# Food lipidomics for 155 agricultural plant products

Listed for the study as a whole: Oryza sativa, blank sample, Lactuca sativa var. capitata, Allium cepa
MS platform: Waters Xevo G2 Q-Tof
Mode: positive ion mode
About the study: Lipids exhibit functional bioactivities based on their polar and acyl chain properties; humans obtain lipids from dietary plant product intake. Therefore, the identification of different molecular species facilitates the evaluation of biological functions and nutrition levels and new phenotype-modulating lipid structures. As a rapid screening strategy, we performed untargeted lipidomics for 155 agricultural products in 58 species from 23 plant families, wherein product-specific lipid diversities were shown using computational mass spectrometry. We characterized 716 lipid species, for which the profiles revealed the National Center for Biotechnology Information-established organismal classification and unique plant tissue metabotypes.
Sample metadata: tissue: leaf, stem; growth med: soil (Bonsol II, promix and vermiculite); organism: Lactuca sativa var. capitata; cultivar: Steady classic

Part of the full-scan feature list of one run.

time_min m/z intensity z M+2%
1.35 279.1591 4.1e2 - -
1.36 171.1475 4.5e2 - -
1.36 316.3195 7.6e2 - -
1.37 999.8145 9.6e2 - -
1.37 353.2610 7.1e2 - -
1.37 146.9817 3.3e2 - -
1.38 519.3240 6.0e2 - -
1.38 197.0054 5.9e2 - -
1.38 181.1243 6.5e2 - -
1.38 1000.5557 5.7e2 - -
1.39 600.4203 7.4e2 - -
1.39 190.9539 4.7e2 - -
1.39 170.1257 3.9e2 - -
1.40 599.4095 1.4e3 - -
1.40 601.4253 1.2e3 - -
1.40 618.4262 5.8e2 - -
1.40 241.2028 4.4e2 - -
1.40 1000.8106 3.9e2 - -
1.40 199.1675 5.0e2 - -
1.41 999.3170 1.2e3 - -
1.41 999.2995 8.1e2 - -
1.41 583.4089 3.2e2 - -
1.41 599.4013 8.8e2 - -
1.41 1332.4014 4.9e2 1 -
1.41 118.0851 3.6e2 - -
1.42 147.9317 1.0e3 - -
1.43 171.1470 3.5e2 - -
1.43 1003.5459 3.3e2 - -
1.43 1333.0770 3.2e2 - -
1.43 600.4138 4.8e2 - -
1.43 170.1310 4.7e2 - -
1.44 1332.7317 3.2e2 - -
1.44 188.9586 7.8e2 - -
1.44 1000.5572 8.9e2 - -
1.44 311.2618 4.7e2 - -
1.44 714.4970 3.6e2 - -
1.45 170.1281 5.6e2 - -
1.45 277.2198 6.5e2 - -
1.46 569.2380 3.6e2 - -
1.48 574.3961 9.2e2 1 -
